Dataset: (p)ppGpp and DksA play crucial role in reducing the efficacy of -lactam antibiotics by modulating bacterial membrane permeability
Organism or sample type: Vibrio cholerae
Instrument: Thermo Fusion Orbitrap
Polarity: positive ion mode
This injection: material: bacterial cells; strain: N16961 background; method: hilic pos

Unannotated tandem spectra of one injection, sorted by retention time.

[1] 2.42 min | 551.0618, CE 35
peak 60.9557 I=15
peak 66.0850 I=15
peak 71.0374 I=23
peak 88.0639 I=46
peak 151.9194 I=16
peak 177.0438 I=100
peak 179.0411 I=63
peak 283.0500 I=65
peak 285.0480 I=70
peak 336.0545 I=35
peak 338.0510 I=45
peak 340.0489 I=24

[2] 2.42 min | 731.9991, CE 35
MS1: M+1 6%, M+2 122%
peak 55.9899 I=5
peak 91.9668 I=55
peak 93.9639 I=11
peak 108.9934 I=100
peak 109.9774 I=4
peak 110.9906 I=19
peak 126.0199 I=8
peak 197.9734 I=44
peak 199.9706 I=27
peak 250.9770 I=13
peak 252.9739 I=15
peak 254.9700 I=2
peak 303.9803 I=46
peak 305.9774 I=63
peak 307.9745 I=16
peak 356.9838 I=25
peak 358.9808 I=65
peak 360.9782 I=18

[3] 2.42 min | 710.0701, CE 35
peak 71.0374 I=18
peak 88.0640 I=56
peak 177.0441 I=98
peak 178.0409 I=11
peak 179.0411 I=36
peak 194.0705 I=7
peak 230.0476 I=10
peak 283.0510 I=100
peak 284.0482 I=12
peak 285.0479 I=94
peak 286.0451 I=9
peak 287.0455 I=13
peak 336.0544 I=40
peak 337.0521 I=12
peak 338.0515 I=52
peak 340.0480 I=8
peak 389.0573 I=7
peak 391.0542 I=7

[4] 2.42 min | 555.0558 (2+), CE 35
peak 57.4669 I=20
peak 71.0374 I=20
peak 80.1546 I=20
peak 88.0639 I=36
peak 173.5361 I=47
peak 177.0435 I=38
peak 179.0410 I=76
peak 181.0374 I=25
peak 226.7187 I=21
peak 282.1438 I=22
peak 285.0480 I=73
peak 287.0449 I=100
peak 289.0420 I=31
peak 338.0518 I=55
peak 340.0480 I=53
peak 342.0461 I=34
peak 624.7341 I=22
peak 914.4554 I=22

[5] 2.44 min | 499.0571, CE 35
peak 56.9233 I=38
peak 71.0373 I=35
peak 88.0640 I=55
peak 177.0440 I=100
peak 179.0410 I=87
peak 242.8337 I=38

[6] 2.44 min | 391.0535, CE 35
peak 67.0320 I=24
peak 101.1171 I=24
peak 144.8385 I=25
peak 149.0237 I=100
peak 192.7890 I=26
peak 244.2624 I=27
peak 249.8073 I=22
peak 375.8947 I=31

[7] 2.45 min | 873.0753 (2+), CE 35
peak 56.6876 I=85
peak 58.3703 I=74
peak 64.4619 I=78
peak 71.1418 I=71
peak 86.7849 I=71
peak 89.1715 I=72
peak 110.5312 I=87
peak 167.0249 I=70
peak 213.7407 I=88
peak 275.8835 I=76
peak 285.0458 I=100
peak 324.1530 I=75
peak 335.7000 I=70
peak 454.4384 I=91
peak 817.9355 I=87
peak 942.7909 I=83
peak 960.0052 I=87
peak 1355.0602 I=85

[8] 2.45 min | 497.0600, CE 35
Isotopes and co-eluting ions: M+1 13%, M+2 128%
peak 78.0666 I=79
peak 88.0638 I=91
peak 100.0728 I=77
peak 153.0999 I=80
peak 177.0438 I=100
peak 190.2123 I=87
peak 214.0927 I=85

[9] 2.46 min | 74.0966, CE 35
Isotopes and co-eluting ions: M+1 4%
peak 74.0603 I=6
peak 74.0968 I=100

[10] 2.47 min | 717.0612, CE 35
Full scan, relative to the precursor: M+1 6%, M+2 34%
peak 88.0639 I=38
peak 90.0609 I=20
peak 97.9998 I=16
peak 177.0444 I=31
peak 179.0413 I=91
peak 181.0380 I=55
peak 197.8183 I=17
peak 253.1449 I=16
peak 283.0518 I=19
peak 285.0480 I=96
peak 287.0454 I=100
peak 289.0411 I=64
peak 338.0509 I=14
peak 340.0484 I=57
peak 342.0451 I=39
peak 344.0435 I=14
peak 575.5055 I=60
peak 576.5093 I=45

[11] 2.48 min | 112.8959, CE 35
peak 59.5257 I=16
peak 66.8406 I=19
peak 68.2599 I=17
peak 74.1098 I=18
peak 74.2676 I=16
peak 74.8155 I=22
peak 75.7943 I=20
peak 86.4032 I=18
peak 90.6864 I=20
peak 96.4410 I=18
peak 112.8961 I=100

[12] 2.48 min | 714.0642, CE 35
peak 86.0916 I=66
peak 112.8959 I=100
peak 114.9347 I=76
peak 118.0848 I=53
peak 168.0215 I=81
peak 176.1904 I=59
peak 291.3044 I=79
peak 318.0048 I=68
peak 330.9193 I=75

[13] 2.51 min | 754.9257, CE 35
peak 112.8963 I=100
peak 114.8932 I=39
peak 129.9229 I=82
peak 131.9202 I=32
peak 218.9031 I=28
peak 220.8998 I=48
peak 268.0212 I=19
peak 273.9043 I=21
peak 275.9013 I=26
peak 326.9068 I=51
peak 328.9041 I=46
peak 366.1020 I=20
peak 377.9138 I=24
peak 379.9102 I=65
peak 381.9061 I=34
peak 383.9043 I=21
peak 536.4006 I=21
peak 706.9340 I=19

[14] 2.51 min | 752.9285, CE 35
peak 112.8961 I=100
peak 114.8932 I=42
peak 129.9226 I=66
peak 131.9194 I=27
peak 147.9336 I=21
peak 218.9026 I=47
peak 220.8997 I=43
peak 249.0949 I=23
peak 252.1952 I=20
peak 271.9076 I=26
peak 273.9040 I=20
peak 324.9101 I=56
peak 326.9063 I=66
peak 328.9047 I=34
peak 377.9124 I=34
peak 379.9105 I=94
peak 381.9078 I=44
peak 741.6720 I=21

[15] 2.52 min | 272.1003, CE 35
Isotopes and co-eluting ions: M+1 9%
peak 136.0623 I=100
peak 137.0463 I=4

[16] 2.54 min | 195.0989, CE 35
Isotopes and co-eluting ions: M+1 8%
peak 59.0607 I=100

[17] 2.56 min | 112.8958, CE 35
peak 71.9782 I=20
peak 77.0196 I=22
peak 112.8962 I=100

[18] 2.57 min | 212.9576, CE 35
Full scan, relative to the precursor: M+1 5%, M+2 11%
peak 60.8920 I=75
peak 131.8878 I=81
peak 135.8668 I=71
peak 212.9581 I=100

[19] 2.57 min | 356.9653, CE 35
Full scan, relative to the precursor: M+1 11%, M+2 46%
peak 112.8962 I=100

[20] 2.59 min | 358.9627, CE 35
peak 51.9670 I=4
peak 57.0224 I=4
peak 59.9905 I=6
peak 88.0219 I=22
peak 112.8960 I=8
peak 114.8935 I=100
peak 116.0533 I=38
peak 200.1399 I=5
peak 206.2483 I=3
peak 208.2439 I=5
peak 229.9738 I=12
peak 245.9343 I=3

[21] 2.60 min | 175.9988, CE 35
peak 56.8617 I=31
peak 75.5441 I=37
peak 94.4030 I=37
peak 107.8824 I=36
peak 113.0024 I=36
peak 114.8815 I=32
peak 121.6202 I=34
peak 173.5469 I=100

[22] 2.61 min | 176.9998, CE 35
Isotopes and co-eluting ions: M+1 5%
peak 53.7210 I=22
peak 62.4802 I=21
peak 70.1662 I=21
peak 79.9036 I=22
peak 104.8939 I=22
peak 109.2120 I=23
peak 136.0621 I=100

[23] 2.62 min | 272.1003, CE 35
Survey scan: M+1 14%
peak 136.0623 I=100
peak 137.0463 I=10

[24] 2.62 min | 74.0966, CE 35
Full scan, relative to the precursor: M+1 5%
peak 57.9600 I=3
peak 59.5638 I=3
peak 62.5606 I=3
peak 68.0288 I=3
peak 74.0968 I=100

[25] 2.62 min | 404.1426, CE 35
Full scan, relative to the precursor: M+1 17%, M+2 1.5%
peak 136.0623 I=100
peak 268.1049 I=39

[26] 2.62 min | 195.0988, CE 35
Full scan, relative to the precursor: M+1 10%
peak 59.0607 I=100

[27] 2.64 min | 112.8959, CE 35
peak 57.8951 I=19
peak 68.9191 I=15
peak 87.1237 I=16
peak 112.8961 I=100

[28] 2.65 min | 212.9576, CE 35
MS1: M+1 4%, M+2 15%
peak 53.8690 I=66
peak 65.7186 I=72
peak 79.4847 I=79
peak 113.3525 I=77
peak 126.8104 I=100
peak 131.2621 I=79
peak 138.8398 I=95
peak 196.1965 I=88
peak 212.9584 I=97

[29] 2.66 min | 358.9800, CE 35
peak 59.9905 I=6
peak 88.0220 I=23
peak 88.0758 I=3
peak 112.8961 I=5
peak 114.8935 I=100
peak 116.0533 I=42
peak 126.8322 I=3
peak 229.9732 I=7
peak 291.8956 I=4
peak 358.9810 I=24

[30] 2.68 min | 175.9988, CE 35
peak 52.9320 I=90
peak 57.2128 I=89
peak 66.1028 I=84
peak 80.4995 I=95
peak 171.2641 I=100

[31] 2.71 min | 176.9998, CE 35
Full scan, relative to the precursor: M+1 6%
peak 58.8990 I=40
peak 136.0621 I=100
peak 141.1220 I=40
peak 151.1937 I=44

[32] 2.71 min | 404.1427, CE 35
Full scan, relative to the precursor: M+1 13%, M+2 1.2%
peak 136.0623 I=100
peak 268.1049 I=36

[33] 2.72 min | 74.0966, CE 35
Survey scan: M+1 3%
peak 68.4101 I=3
peak 74.0968 I=100

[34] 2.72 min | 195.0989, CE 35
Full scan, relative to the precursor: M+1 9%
peak 59.0607 I=100

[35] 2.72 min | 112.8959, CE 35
peak 87.9365 I=20
peak 89.0510 I=17
peak 112.8961 I=100

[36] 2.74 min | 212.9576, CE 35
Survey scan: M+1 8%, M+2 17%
peak 61.0416 I=73
peak 61.9464 I=74
peak 62.9977 I=100
peak 67.0508 I=96
peak 71.8936 I=79
peak 74.0045 I=80
peak 187.8868 I=83

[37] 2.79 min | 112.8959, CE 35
peak 55.7832 I=18
peak 60.4052 I=16
peak 62.5337 I=18
peak 89.0090 I=15
peak 106.1990 I=15
peak 112.8962 I=100

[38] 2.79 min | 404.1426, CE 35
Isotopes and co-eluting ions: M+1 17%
peak 136.0623 I=100
peak 268.1049 I=41

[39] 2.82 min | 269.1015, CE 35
peak 136.0623 I=100
peak 137.0591 I=26
peak 137.0655 I=76

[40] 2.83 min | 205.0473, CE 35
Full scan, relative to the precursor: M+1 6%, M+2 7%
peak 56.1233 I=72
peak 60.5162 I=75
peak 99.1628 I=66
peak 104.8727 I=100
peak 108.8638 I=74
peak 176.2206 I=76

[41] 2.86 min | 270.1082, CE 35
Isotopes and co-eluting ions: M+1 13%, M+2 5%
peak 100.0431 I=2
peak 112.8960 I=6
peak 136.0623 I=100
peak 137.0591 I=9
peak 137.0655 I=34
peak 138.0625 I=10
peak 138.0689 I=8
peak 150.9730 I=2
peak 270.1086 I=6

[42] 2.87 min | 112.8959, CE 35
peak 78.9550 I=14
peak 83.9864 I=14
peak 112.8964 I=100

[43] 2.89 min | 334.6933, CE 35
peak 50.0047 I=2
peak 59.0607 I=100
peak 63.0197 I=2
peak 112.8962 I=46
peak 112.9545 I=2
peak 198.8770 I=3
peak 302.8454 I=2

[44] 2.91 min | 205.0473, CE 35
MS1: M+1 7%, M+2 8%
peak 51.7504 I=46
peak 56.8236 I=54
peak 57.3890 I=45
peak 57.5169 I=46
peak 92.4018 I=45
peak 93.1278 I=47
peak 103.2863 I=45
peak 106.5248 I=59
peak 135.6774 I=46
peak 146.1922 I=50
peak 149.0238 I=50
peak 161.7451 I=49
peak 173.5359 I=100

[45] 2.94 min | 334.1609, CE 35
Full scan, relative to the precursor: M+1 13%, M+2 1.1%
peak 59.0607 I=100
peak 112.8962 I=6

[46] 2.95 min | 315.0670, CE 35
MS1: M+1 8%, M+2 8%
peak 52.0804 I=7
peak 84.9760 I=7
peak 294.9975 I=7
peak 315.0683 I=100

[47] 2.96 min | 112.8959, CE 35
peak 68.0133 I=27
peak 72.1045 I=27
peak 79.0206 I=25
peak 95.0242 I=69
peak 112.8960 I=100

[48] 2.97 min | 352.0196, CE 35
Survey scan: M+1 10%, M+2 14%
peak 88.8971 I=2
peak 94.9298 I=3
peak 303.3592 I=1
peak 352.0207 I=100

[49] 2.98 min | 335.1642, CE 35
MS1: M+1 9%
peak 59.0607 I=100
peak 60.0560 I=3
peak 60.0576 I=6
peak 60.0641 I=13
peak 112.8961 I=14

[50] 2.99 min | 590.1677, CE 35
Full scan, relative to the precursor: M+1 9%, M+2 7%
peak 314.0647 I=100
peak 315.0681 I=63
peak 316.0638 I=3

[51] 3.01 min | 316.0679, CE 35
peak 57.0170 I=94
peak 120.0517 I=96
peak 121.1481 I=100
peak 295.1952 I=100

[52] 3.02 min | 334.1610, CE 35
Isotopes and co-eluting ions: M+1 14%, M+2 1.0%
peak 59.0608 I=100
peak 112.8962 I=6

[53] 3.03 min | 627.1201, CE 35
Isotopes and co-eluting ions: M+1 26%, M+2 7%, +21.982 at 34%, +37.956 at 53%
peak 74.0807 I=10
peak 128.9891 I=10
peak 251.1466 I=12
peak 279.1137 I=10
peak 352.0208 I=100
peak 391.2420 I=12
peak 623.3271 I=10

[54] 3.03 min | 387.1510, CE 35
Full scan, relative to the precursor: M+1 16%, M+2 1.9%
peak 112.0510 I=100

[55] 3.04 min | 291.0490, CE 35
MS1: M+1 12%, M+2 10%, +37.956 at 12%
peak 52.9717 I=51
peak 57.0338 I=100
peak 57.8969 I=49
peak 59.0494 I=67
peak 78.9972 I=56
peak 105.9522 I=56
peak 175.0020 I=85
peak 188.1280 I=47

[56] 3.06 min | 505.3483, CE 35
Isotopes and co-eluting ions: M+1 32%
peak 51.9320 I=17
peak 55.0151 I=17
peak 69.0554 I=19
peak 88.9455 I=23
peak 112.8960 I=64
peak 117.0937 I=18
peak 181.0784 I=20
peak 182.0275 I=18
peak 210.0638 I=21
peak 230.2487 I=100
peak 241.0833 I=23
peak 501.9198 I=19

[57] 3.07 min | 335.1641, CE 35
peak 59.0607 I=29
peak 66.9238 I=5
peak 112.8961 I=100
peak 119.8664 I=5
peak 199.9216 I=6
peak 264.7402 I=5
peak 292.2321 I=5

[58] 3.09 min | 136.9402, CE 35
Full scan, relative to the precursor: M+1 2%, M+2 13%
peak 60.8998 I=25
peak 94.0404 I=41
peak 110.0352 I=94
peak 119.0355 I=100

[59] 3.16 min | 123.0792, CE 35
peak 57.9385 I=29
peak 80.0497 I=100
peak 82.0528 I=57

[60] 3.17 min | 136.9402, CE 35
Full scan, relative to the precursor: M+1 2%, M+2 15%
peak 55.0293 I=38
peak 81.0700 I=56
peak 91.1276 I=33
peak 94.0401 I=43
peak 110.0351 I=44
peak 119.0355 I=100

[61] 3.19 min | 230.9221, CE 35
peak 61.9262 I=32
peak 72.0810 I=100
peak 134.0565 I=35
peak 183.1068 I=33
peak 222.2154 I=36
peak 224.1015 I=37
peak 226.8327 I=35

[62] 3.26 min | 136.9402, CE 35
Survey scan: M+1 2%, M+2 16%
peak 55.0293 I=44
peak 74.0773 I=40
peak 81.0700 I=67
peak 89.9424 I=40
peak 94.0401 I=71
peak 97.0852 I=44
peak 110.0352 I=66
peak 119.0357 I=100
peak 127.0529 I=38

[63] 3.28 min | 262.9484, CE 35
peak 59.0493 I=17
peak 112.8962 I=100
peak 114.8933 I=36
peak 155.8038 I=5
peak 200.1687 I=6
peak 249.2866 I=6

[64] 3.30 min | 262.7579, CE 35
peak 59.0492 I=15
peak 70.0653 I=5
peak 112.8962 I=100
peak 114.8934 I=48

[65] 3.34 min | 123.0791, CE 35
peak 62.8934 I=26
peak 80.0498 I=100
peak 82.0528 I=50
peak 85.1029 I=26
peak 96.0446 I=37

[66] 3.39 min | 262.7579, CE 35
peak 59.0495 I=56
peak 72.9529 I=20
peak 77.8856 I=23
peak 82.0314 I=22
peak 83.8704 I=23
peak 112.8960 I=100
peak 114.8933 I=63
peak 133.1317 I=21
peak 152.8951 I=22

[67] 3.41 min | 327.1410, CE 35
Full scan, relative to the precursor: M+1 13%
peak 59.0607 I=100
peak 137.0463 I=4

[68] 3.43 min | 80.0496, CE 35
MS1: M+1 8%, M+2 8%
peak 53.0389 I=8
peak 80.0499 I=100

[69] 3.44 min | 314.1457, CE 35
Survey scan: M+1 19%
peak 137.0463 I=100

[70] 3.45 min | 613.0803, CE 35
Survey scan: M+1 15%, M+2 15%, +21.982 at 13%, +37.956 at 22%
peak 94.9116 I=2
peak 212.9582 I=8
peak 345.0011 I=100

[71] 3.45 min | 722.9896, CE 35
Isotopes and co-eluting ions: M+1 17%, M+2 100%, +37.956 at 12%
peak 112.8960 I=6
peak 168.8737 I=2
peak 171.8270 I=3
peak 175.0024 I=6
peak 196.2017 I=3
peak 307.0450 I=100
peak 345.0011 I=29
peak 401.8467 I=2
peak 418.9341 I=21
peak 437.3443 I=3
peak 454.1970 I=3
peak 463.1422 I=3
peak 580.9476 I=3
peak 651.0374 I=7

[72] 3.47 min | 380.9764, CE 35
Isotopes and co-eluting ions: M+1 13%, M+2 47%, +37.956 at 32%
peak 84.9610 I=2
peak 112.0510 I=5
peak 112.8962 I=100
peak 137.0463 I=10
peak 162.1275 I=2
peak 190.1225 I=3
peak 307.0445 I=5
peak 345.0010 I=7

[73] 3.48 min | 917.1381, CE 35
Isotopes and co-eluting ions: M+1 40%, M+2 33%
peak 112.8962 I=100
peak 150.0018 I=2
peak 307.0450 I=13
peak 345.0010 I=83
peak 380.9775 I=23
peak 381.0026 I=3
peak 613.0818 I=3
peak 616.4307 I=2

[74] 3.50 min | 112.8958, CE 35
peak 58.0734 I=39
peak 79.0719 I=41
peak 112.8961 I=100
